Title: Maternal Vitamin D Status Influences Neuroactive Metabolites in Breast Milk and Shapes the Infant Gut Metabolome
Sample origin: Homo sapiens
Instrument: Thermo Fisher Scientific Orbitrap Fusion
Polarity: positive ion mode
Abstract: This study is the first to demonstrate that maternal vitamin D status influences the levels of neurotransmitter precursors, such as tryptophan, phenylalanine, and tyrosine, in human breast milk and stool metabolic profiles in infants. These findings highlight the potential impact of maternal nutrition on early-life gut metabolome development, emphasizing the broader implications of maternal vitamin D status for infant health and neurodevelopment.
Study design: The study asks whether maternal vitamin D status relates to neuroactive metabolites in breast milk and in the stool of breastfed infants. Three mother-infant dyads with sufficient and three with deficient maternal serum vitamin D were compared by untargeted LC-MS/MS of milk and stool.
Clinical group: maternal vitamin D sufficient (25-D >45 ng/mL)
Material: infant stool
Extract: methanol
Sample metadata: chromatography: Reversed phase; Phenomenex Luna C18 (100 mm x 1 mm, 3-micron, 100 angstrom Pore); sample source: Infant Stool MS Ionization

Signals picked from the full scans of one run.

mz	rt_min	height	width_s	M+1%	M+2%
550.392	29.23	3.4e4	5	27	-
531.408	29.23	2.5e4	4	-	-
639.556	29.23	2.1e4	5	46	-
437.236	29.23	1.8e4	12	24	-
394.301	29.24	9.4e4	8	-	-
581.514	29.24	9.0e4	5	-	-
338.342	29.24	7.7e4	5	-	-
548.377	29.24	4.7e4	4	37	-
583.529	29.24	3.1e4	4	42	-
433.298	29.24	2.5e4	4	21	-
621.433	29.24	2.4e4	7	47	-
589.480	29.24	2.4e4	7	-	-
395.220	29.24	2.1e4	5	-	-
641.571	29.24	1.8e4	4	-	-
475.414	29.24	1.8e4	7	32	-
111.020	29.27	1.2e5	3	-	-
247.167	29.27	6.6e4	73	-	-
112.018	29.27	5.3e4	16	-	-
388.342	29.27	2.4e4	9	-	-
186.222	29.27	2.1e4	28	-	-
547.439	29.28	5.3e4	5	42	-
416.373	29.31	7.2e4	8	26	-
582.517	29.31	3.7e4	2	-	-
641.478	29.31	3.6e4	3	48	-
548.504	29.31	3.0e4	7	-	-
409.271	29.31	2.4e4	12	-	-
429.372	29.32	2.1e4	2	-	-
111.020	29.38	1.4e5	4	-	-
349.183	29.39	3.4e4	8	-	-
141.983	29.40	3.7e4	17	-	-
582.517	29.40	2.8e4	2	-	-
621.433	29.40	2.3e4	2	-	-
641.478	29.40	2.0e4	2	-	-
195.123	29.42	2.4e4	19	-	-
139.988	29.45	1.4e5	9	-	-
146.980	29.45	1.1e5	2	-	-
121.966	29.45	3.3e4	39	-	-
396.347	29.49	2.3e4	8	-	-
139.988	29.52	1.0e5	6	-	-
146.980	29.53	1.0e5	9	-	-
162.076	29.53	8.1e4	67	-	-
114.091	29.53	2.4e4	49	10	-
581.514	29.56	7.6e4	2	-	-
621.433	29.56	2.8e4	2	-	-
641.478	29.56	2.7e4	2	-	-
639.556	29.56	2.6e4	3	46	-
400.324	29.56	2.2e4	2	-	-
263.248	29.56	2.2e4	2	-	-
550.628	29.56	1.8e4	2	-	-
112.018	29.61	7.2e4	12	-	-
641.478	29.63	3.1e4	2	44	-
643.587	29.64	9.8e4	19	-	-
568.566	29.64	5.1e4	3	-	-
380.209	29.64	1.9e4	4	27	49
340.357	29.64	1.9e4	7	-	-
548.504	29.64	1.9e4	4	33	-
149.931	29.64	5.1e4	69	-	-
284.295	29.64	3.6e4	9	-	-
100.510	29.67	2.4e4	7	-	-
139.988	29.70	8.1e4	2	-	-
144.982	29.73	1.2e5	2	-	-
139.988	29.73	1.3e5	5	-	-
569.569	29.73	2.7e4	4	-	-
641.571	29.73	2.1e4	4	-	-
550.629	29.73	1.9e4	4	-	-
111.020	29.75	1.4e5	4	-	-
112.018	29.78	4.9e4	3	-	-
146.980	29.80	9.6e4	4	-	-
139.988	29.83	8.9e4	3	-	-
112.018	29.84	6.0e4	4	-	-
547.439	29.85	1.9e4	3	32	-
100.510	29.89	3.0e4	10	-	-
112.018	29.90	8.2e4	4	-	-
100.510	29.93	2.9e4	5	-	-
146.980	29.95	9.4e4	7	-	-
141.983	29.95	5.7e4	18	-	-
621.433	29.95	3.5e4	2	-	-
641.478	29.95	2.3e4	2	-	-
393.210	29.98	2.9e4	7	-	-
310.310	30.04	1.0e5	7	-	-
603.493	30.04	5.7e4	8	-	-
100.510	30.04	2.8e4	4	-	-
639.556	30.04	2.4e4	2	-	-
531.408	30.04	2.0e4	7	-	-
547.439	30.04	2.0e4	4	-	-
112.018	30.05	7.5e4	6	-	-
111.522	30.05	2.1e4	3	-	-
146.980	30.06	1.1e5	8	-	-
121.966	30.06	3.2e4	25	-	-
338.342	30.07	8.1e4	8	-	-
603.482	30.07	7.4e4	7	51	-
311.314	30.07	2.1e4	9	-	-
139.988	30.10	1.2e5	7	-	-
146.980	30.16	1.0e5	4	-	-
643.587	30.16	7.9e4	2	40	-
100.510	30.16	4.3e4	7	-	-
547.439	30.16	3.8e4	2	-	-
228.196	30.16	3.0e4	4	-	-
114.091	30.16	2.6e4	18	-	-
138.017	30.16	2.2e4	22	-	-
